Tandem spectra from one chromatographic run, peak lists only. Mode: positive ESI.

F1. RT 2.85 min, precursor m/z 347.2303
M/Z:
156.1071,162.0246,175.1638,193.1089,264.9348,280.8990,290.2752,301.3108,303.9828,317.3126,318.3721,319.2916,330.1319,331.2605
int:
0.284,0.426,0.405,0.359,0.513,0.321,0.323,0.666,0.908,0.454,0.401,0.485,0.521,1.000

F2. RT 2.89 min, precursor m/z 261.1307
M/Z:
129.0788,150.8635,158.0945,165.1138,174.1910,174.9736,186.9515,195.0092,203.1158,205.2018,219.2209,225.2203,233.1725,243.2158
int:
0.238,0.094,0.227,0.117,0.081,0.404,0.082,0.209,0.103,0.108,0.126,0.364,0.336,1.000

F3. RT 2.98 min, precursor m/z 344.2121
M/Z:
104.9923,128.9535,161.2003,173.1074,228.0437,258.9347,262.8968,262.9818,280.9089,289.1731,303.1864,329.1884,330.1900,344.2123
int:
0.017,0.061,0.005,0.019,0.005,0.006,0.012,0.011,0.007,0.006,0.009,0.122,0.015,1.000

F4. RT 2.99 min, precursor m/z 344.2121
M/Z:
155.1083,217.2780,238.1048,239.1681,244.1745,258.9393,278.9356,284.2603,287.0930,313.9166,326.1788,327.2661,329.1102,330.1202
int:
0.216,0.150,0.153,0.451,0.231,0.375,0.218,0.510,0.329,0.287,0.656,1.000,0.201,0.313

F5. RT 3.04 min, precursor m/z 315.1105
M/Z:
100.0757,118.0668,128.9536,147.0819,185.1728,187.1115,203.0088,206.1819,232.2317,253.8271,274.9101,282.8896,295.0281
int:
0.073,0.078,1.000,0.105,0.087,0.162,0.218,0.079,0.079,0.097,0.208,0.076,0.081

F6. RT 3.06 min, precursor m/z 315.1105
M/Z:
129.9592,149.1704,212.2691,227.2104,233.1120,249.0639,255.2842,259.2012,269.1273,271.1381,283.1512,297.2482,298.2250,306.0201
int:
0.158,0.121,0.183,0.114,0.111,0.167,0.268,0.166,0.199,0.188,0.158,1.000,0.359,0.139

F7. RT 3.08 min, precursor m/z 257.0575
M/Z:
129.0645,131.0401,142.1718,143.1395,144.1343,158.9862,168.1219,173.0886,199.1729,200.2573,229.1816,238.2768,239.2261,239.9904
int:
0.031,0.047,0.026,0.110,0.095,1.000,0.085,0.033,0.072,0.028,0.035,0.118,0.266,0.095

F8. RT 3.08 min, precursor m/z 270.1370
M/Z:
112.9795,113.1495,128.9534,184.8887,192.1205,208.1891,229.8655,229.9238,233.0801,239.9184,250.9937,270.1372
int:
0.049,0.030,0.109,0.054,0.030,0.034,0.037,0.235,0.033,0.112,0.035,1.000

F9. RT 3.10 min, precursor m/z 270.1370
M/Z:
113.0939,124.0857,129.0093,139.1479,142.1263,168.9283,185.0651,188.0424,197.1708,198.1365,199.0805,210.1220,211.2443,253.1732
int:
0.322,0.158,0.154,0.200,0.192,0.125,0.115,0.247,0.203,0.302,0.156,0.119,0.291,1.000

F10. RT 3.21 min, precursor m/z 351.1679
M/Z:
101.0852,187.0399,193.0240,219.1766,222.2368,268.9775,275.0115,276.3215,282.1067,292.9592,296.8832,309.0274,315.1368,333.2748
int:
0.375,0.141,0.117,0.237,0.080,0.628,0.115,0.098,0.082,0.101,0.220,0.128,0.166,1.000

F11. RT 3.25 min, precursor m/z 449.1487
M/Z:
91.0554,96.0262,128.9534,161.8030,205.2541,220.0961,260.9926,287.7034,328.8313,337.0237,337.9511,367.1292,393.0860
int:
0.044,0.043,0.410,0.039,0.051,0.040,0.141,0.039,0.129,0.535,0.046,0.041,1.000

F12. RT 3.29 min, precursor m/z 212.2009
M/Z:
116.0445,123.1182,129.1493,135.1680,137.8638,141.1668,152.1452,153.1792,166.1333,167.1220,176.1945,195.2062
int:
0.041,0.074,0.061,0.046,0.028,0.236,0.151,1.000,0.117,0.037,0.051,0.045

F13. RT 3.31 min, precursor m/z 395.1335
M/Z:
113.1307,185.1063,215.1411,225.1456,243.2108,257.0955,301.2496,309.9886,310.9782,319.2048,335.1216,350.9709,363.2145,377.2169
int:
0.222,0.212,0.142,0.134,0.273,0.112,0.228,0.215,0.249,0.758,0.117,0.143,0.168,1.000

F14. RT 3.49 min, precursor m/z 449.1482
M/Z:
114.9551,128.9535,202.9726,260.9906,310.3802,328.8348,337.0232,353.7618,393.0860
int:
0.051,0.391,0.052,0.100,0.055,0.156,0.521,0.069,1.000

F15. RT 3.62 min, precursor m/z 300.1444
M/Z:
137.1062,200.0289,214.9727,229.2271,230.2441,242.0395,243.0736,254.1453,255.2352,256.1262,257.8673,264.0415,282.1387,283.1130
int:
0.210,0.092,0.079,0.089,0.144,0.070,0.069,0.117,0.149,0.070,0.076,0.077,0.354,1.000

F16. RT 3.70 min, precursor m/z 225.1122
M/Z:
93.1029,99.1299,123.0754,124.9594,135.0415,153.1378,183.2173,189.1829,197.1786,207.1916
int:
0.067,0.247,0.026,0.091,0.092,1.000,0.045,0.028,0.028,0.307

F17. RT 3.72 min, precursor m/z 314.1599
M/Z:
202.2053,225.0608,245.1766,254.1249,255.0634,257.0352,268.1755,272.1670,273.0117,278.2586,281.2649,295.3663,296.2892,297.1498
int:
0.024,1.000,0.030,0.055,0.041,0.050,0.051,0.145,0.034,0.029,0.035,0.098,0.286,0.748

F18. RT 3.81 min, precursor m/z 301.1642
M/Z:
138.1220,173.1255,199.1296,219.0086,223.2592,229.1691,241.1113,243.1638,245.2332,255.2198,259.1498,264.9725,283.1449,284.0180
int:
0.134,0.203,0.167,0.272,0.179,0.458,0.281,0.147,0.376,0.445,0.437,0.507,1.000,0.161

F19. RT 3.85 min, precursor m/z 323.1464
M/Z:
183.1566,211.0062,236.8603,240.9724,251.0971,252.2426,263.1124,264.0553,265.2089,267.0830,279.1612,287.0788,305.2098,306.1803
int:
0.080,0.062,0.085,0.074,0.084,0.196,0.164,0.059,0.236,0.059,0.119,0.166,1.000,0.167

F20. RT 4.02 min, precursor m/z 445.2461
M/Z:
341.0558,343.0735,353.2538,360.1179,360.9770,363.0567,364.1684,385.0591,387.1097,388.1237,401.0964,427.1358,428.2343,429.1040
int:
0.048,0.041,0.051,0.061,0.148,0.269,0.038,0.102,0.194,0.052,0.098,0.212,0.101,1.000

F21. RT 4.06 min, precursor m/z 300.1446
M/Z:
121.1482,139.1852,181.0092,184.2043,205.0878,216.2585,226.9966,240.2288,241.0434,243.2154,258.2965,280.0027,280.9739,283.2320
int:
0.418,0.201,0.376,0.411,0.323,0.330,0.234,0.309,0.848,0.154,0.593,0.391,0.153,1.000

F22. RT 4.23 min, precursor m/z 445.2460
M/Z:
360.0927,360.9019,363.0193,365.0941,385.1960,386.1941,387.1432,388.0946,389.3094,400.6895,408.9402,427.1731,428.9826,436.8933
int:
0.026,0.057,0.065,0.031,0.070,0.046,0.140,0.038,0.028,0.030,0.040,0.154,1.000,0.034

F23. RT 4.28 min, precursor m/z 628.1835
M/Z:
199.1236,294.3196,326.1699,504.7289,541.8531,543.2215,546.0234,547.0828,569.1409,569.9062,570.8741,584.1800,610.4285,611.1895
int:
0.045,0.068,0.045,0.078,0.056,0.135,0.069,0.046,0.107,0.099,0.168,0.055,0.170,1.000

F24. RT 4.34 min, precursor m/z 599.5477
M/Z:
140.1553,348.2322,460.3772,461.3847,486.4973,487.3894,488.4010
int:
0.063,0.087,0.682,0.067,0.122,1.000,0.123

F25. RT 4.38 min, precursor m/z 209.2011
M/Z:
109.0885,121.1558,128.9891,139.1548,149.0782,150.1312,152.0273,153.1963,163.0582,165.0194,166.0381,167.0480,181.2136,191.0559
int:
0.034,0.035,0.046,0.539,0.489,0.026,0.037,0.117,0.031,0.212,0.105,0.276,0.043,1.000

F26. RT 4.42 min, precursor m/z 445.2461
M/Z:
359.9948,360.8177,363.0733,368.9511,384.9933,385.9851,387.0670,387.9498,389.1795,418.9628,427.2018,428.1849,429.0878,437.1187
int:
0.051,0.065,0.105,0.034,0.068,0.041,0.132,0.073,0.055,0.042,0.162,0.062,1.000,0.307

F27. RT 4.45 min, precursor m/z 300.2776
M/Z:
140.1434,263.7332,291.7639,300.2776
int:
0.298,0.163,0.017,1.000

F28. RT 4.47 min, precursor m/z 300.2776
M/Z:
140.1338,242.1764,263.7490,282.2201
int:
1.000,0.024,0.423,0.043

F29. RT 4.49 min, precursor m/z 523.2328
M/Z:
395.4372,436.9725,437.9470,441.1736,463.1120,464.3952,465.1837,475.3510,479.0376,480.2597,481.8411,496.8927,504.7926,514.1481
int:
0.073,0.089,0.145,0.098,0.149,0.152,1.000,0.111,0.105,0.096,0.061,0.071,0.330,0.065

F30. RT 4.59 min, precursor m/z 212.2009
M/Z:
97.1082,125.1032,126.0750,136.1613,136.8231,139.1026,140.1835,150.1572,151.9806,153.0285,153.9951,194.1664
int:
0.027,0.038,0.044,0.069,0.043,0.040,0.116,0.048,0.077,1.000,0.298,0.456

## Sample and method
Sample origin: Homo sapiens
MS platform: LTQ Orbitrap Velos
Run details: strain: Huh7 cell line; method: positive ion mode lipidomics, LC-MS/MS; material: cultured cells (lipid extract); treatment: Zika virus infection; time: 48 h post infection
Project: A global lipid map defines a network essential for Zika virus replication
Keywords: lipidomics, Zika virus
